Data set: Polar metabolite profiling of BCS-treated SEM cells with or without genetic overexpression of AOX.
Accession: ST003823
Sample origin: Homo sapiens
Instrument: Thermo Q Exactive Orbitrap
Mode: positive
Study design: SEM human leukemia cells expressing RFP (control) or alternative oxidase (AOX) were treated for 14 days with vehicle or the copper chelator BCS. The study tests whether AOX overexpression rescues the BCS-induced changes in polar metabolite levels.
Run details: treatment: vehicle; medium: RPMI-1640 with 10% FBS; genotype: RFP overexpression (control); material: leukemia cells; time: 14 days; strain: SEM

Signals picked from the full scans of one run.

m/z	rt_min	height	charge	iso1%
303.046	11.22	1.0e5	-	-
175.180	11.22	9.1e4	-	-
364.064	11.22	6.7e4	-	-
256.175	11.22	6.4e4	-	-
429.037	11.22	5.6e4	-	-
222.107	11.24	8.8e4	-	-
136.075	11.24	4.5e4	-	-
116.034	11.24	4.4e4	-	-
215.006	11.27	1.2e5	-	-
156.026	11.27	5.1e4	-	-
319.112	11.29	9.0e4	-	-
362.118	11.29	7.3e4	-	-
266.087	11.29	6.2e4	-	-
589.949	11.29	4.5e4	-	-
685.195	11.29	4.0e4	-	-
375.112	11.32	9.6e4	-	-
431.100	11.35	9.3e4	-	-
744.078	11.35	6.2e4	-	-
482.995	11.35	5.6e4	-	-
158.044	11.37	4.1e4	-	-
343.052	11.40	5.5e5	1	11
631.165	11.40	2.4e5	1	24
363.149	11.40	1.1e5	-	-
287.086	11.40	8.7e4	-	-
408.159	11.40	6.3e4	-	-
284.098	11.40	4.5e4	-	-
340.026	11.40	4.1e4	-	-
268.966	11.40	4.0e4	-	-
175.144	11.42	1.2e5	-	-
231.097	11.42	7.9e4	-	-
538.164	11.42	3.9e4	-	-
330.028	11.45	4.8e4	-	-
181.008	11.47	2.6e5	-	-
252.992	11.47	1.9e5	-	-
404.023	11.47	1.4e5	-	-
157.170	11.47	8.6e4	-	-
450.017	11.47	5.0e4	-	-
426.006	11.50	3.9e4	-	-
196.982	11.52	4.2e4	-	-
146.165	11.55	1.9e5	-	-
484.275	11.55	9.7e4	1	30
290.145	11.55	7.2e4	-	-
188.175	11.58	5.7e5	1	9
184.108	11.58	1.3e5	-	-
129.138	11.58	7.4e4	-	-
299.111	11.58	4.7e4	-	-
203.150	11.60	4.5e5	1	9
645.127	11.60	1.8e5	1	30
243.964	11.60	7.7e4	-	-
648.130	11.60	5.8e4	-	-
746.094	11.63	1.7e5	1	26
309.040	11.63	4.7e4	-	-
705.789	11.63	4.6e4	-	-
340.079	11.63	4.0e4	-	-
617.691	11.65	5.7e4	-	-
364.097	11.68	1.1e5	-	-
211.019	11.68	9.7e4	-	-
255.008	11.68	9.2e4	-	-
740.005	11.68	7.0e4	-	-
193.008	11.68	6.1e4	-	-
180.086	11.70	3.1e5	1	8
162.076	11.70	2.9e5	-	-
174.997	11.70	1.6e5	-	-
617.942	11.70	1.6e5	-	-
706.219	11.70	1.3e5	-	-
238.037	11.70	7.5e4	-	-
487.027	11.70	4.7e4	-	-
347.070	11.73	3.2e5	-	-
706.506	11.73	7.0e4	-	-
369.052	11.73	6.5e4	-	-
233.026	11.73	4.1e4	-	-
465.032	11.76	4.1e4	-	-
344.990	11.76	3.9e4	-	-
123.040	11.78	2.9e5	-	-
164.067	11.78	2.0e5	-	-
195.025	11.78	1.8e5	-	-
250.987	11.78	1.5e5	-	-
618.068	11.78	1.4e5	-	-
617.817	11.78	1.4e5	2	58
236.051	11.78	5.9e4	-	-
366.064	11.78	5.7e4	-	-
156.990	11.78	4.2e4	-	-
706.363	11.81	1.2e5	-	-
82.014	11.81	5.1e4	-	-
134.966	11.81	4.6e4	-	-
125.038	11.81	4.5e4	-	-
247.056	11.81	4.2e4	-	-
590.087	11.83	8.9e4	-	-
635.137	11.83	5.5e4	-	-
205.154	11.83	4.2e4	-	-
164.103	11.86	4.4e5	-	-
613.153	11.86	3.5e5	1	27
616.157	11.86	1.2e5	1	23
248.076	11.86	9.2e4	-	-
208.092	11.86	6.0e4	-	-
259.092	11.86	4.1e4	-	-
619.161	11.88	2.4e5	1	19
277.102	11.88	1.5e5	-	-
454.095	11.88	1.3e5	-	-
278.086	11.88	4.8e4	-	-
428.082	11.91	1.4e5	-	-
410.071	11.91	5.9e4	-	-
322.075	11.93	3.3e5	1	12
319.075	11.93	9.7e4	-	-
286.116	11.93	5.1e4	-	-
263.087	11.96	2.9e5	-	-
142.938	11.96	1.7e5	-	-
245.076	11.96	1.1e5	-	-
262.887	11.96	6.7e4	-	-
164.920	11.96	6.1e4	-	-
271.053	11.96	3.8e4	-	-
249.071	11.99	1.9e5	-	-
621.933	12.01	6.6e4	-	-
215.081	12.01	4.9e4	-	-
709.641	12.04	1.4e5	-	-
528.940	12.04	8.3e4	-	-
621.563	12.04	6.8e4	-	-
364.097	12.06	2.1e5	1	12
523.970	12.06	2.0e5	1	24
524.954	12.06	9.8e4	-	-
412.106	12.06	8.9e4	-	-
990.909	12.06	5.9e4	-	-
569.950	12.06	4.6e4	-	-
340.061	12.06	4.6e4	-	-
365.080	12.06	4.5e4	-	-
466.011	12.06	4.2e4	-	-
830.336	12.06	4.1e4	-	-
547.971	12.09	4.5e5	1	30
384.075	12.09	3.7e5	1	12
444.029	12.09	2.8e5	1	11
710.214	12.09	2.6e5	-	-
506.958	12.09	2.1e5	-	-
284.196	12.09	9.4e4	-	-
528.925	12.09	8.5e4	1	30
563.945	12.09	8.1e4	-	-
97.028	12.09	6.0e4	-	-
621.187	12.09	5.5e4	2	74
97.027	12.09	5.1e4	-	-
464.371	12.09	4.1e4	-	-
604.920	12.09	3.9e4	-	-
709.928	12.11	3.5e5	-	-
389.031	12.11	2.3e5	1	14
618.193	12.11	1.2e5	-	-
370.096	12.11	1.2e5	-	-
175.180	12.11	1.0e5	-	-
405.005	12.11	8.1e4	-	-
417.968	12.14	8.6e4	-	-
292.981	12.14	6.9e4	-	-
372.033	12.14	5.4e4	-	-
416.984	12.14	4.8e4	-	-
256.030	12.16	1.3e5	-	-
310.007	12.16	1.1e5	-	-
698.965	12.16	5.5e4	-	-
375.051	12.16	5.1e4	-	-
618.443	12.16	5.0e4	-	-
422.034	12.16	3.9e4	-	-
710.358	12.19	1.6e5	-	-
297.055	12.19	1.3e5	-	-
830.585	12.19	1.1e5	-	-
236.998	12.19	8.4e4	-	-
830.670	12.19	6.4e4	-	-
830.503	12.19	6.3e4	-	-
439.937	12.19	4.8e4	-	-
264.071	12.19	4.7e4	-	-
230.990	12.19	4.3e4	-	-
215.016	12.22	4.2e5	-	-
709.785	12.22	2.4e5	-	-
706.076	12.22	1.4e5	-	-
827.749	12.22	9.5e4	-	-
710.501	12.22	8.9e4	-	-
830.419	12.22	7.6e4	-	-
435.977	12.22	6.9e4	-	-
341.001	12.22	5.8e4	-	-
289.979	12.22	4.0e4	-	-
455.022	12.24	7.6e4	-	-
621.313	12.24	7.4e4	-	-
828.418	12.27	1.9e5	-	-
710.644	12.27	5.1e4	-	-
210.100	12.29	4.7e4	-	-
988.107	12.29	4.2e4	-	-
827.917	12.32	2.0e5	3	110
993.700	12.32	1.5e5	-	-
993.300	12.32	1.1e5	1	43
606.082	12.32	1.0e5	-	-
176.139	12.32	9.7e4	-	-
828.752	12.32	7.5e4	-	-
499.949	12.32	6.2e4	-	-
319.999	12.34	2.3e5	-	-
304.022	12.34	1.8e5	1	22
385.045	12.34	1.7e5	-	-
993.500	12.34	1.6e5	-	-
284.991	12.34	1.0e5	-	-
705.932	12.34	1.0e5	-	-
823.422	12.34	8.6e4	3	87
286.979	12.34	5.6e4	-	-
322.033	12.34	5.5e4	-	-
152.056	12.34	4.5e4	-	-
206.055	12.34	4.0e4	-	-
296.984	12.34	3.8e4	-	-
243.964	12.37	5.0e5	1	10
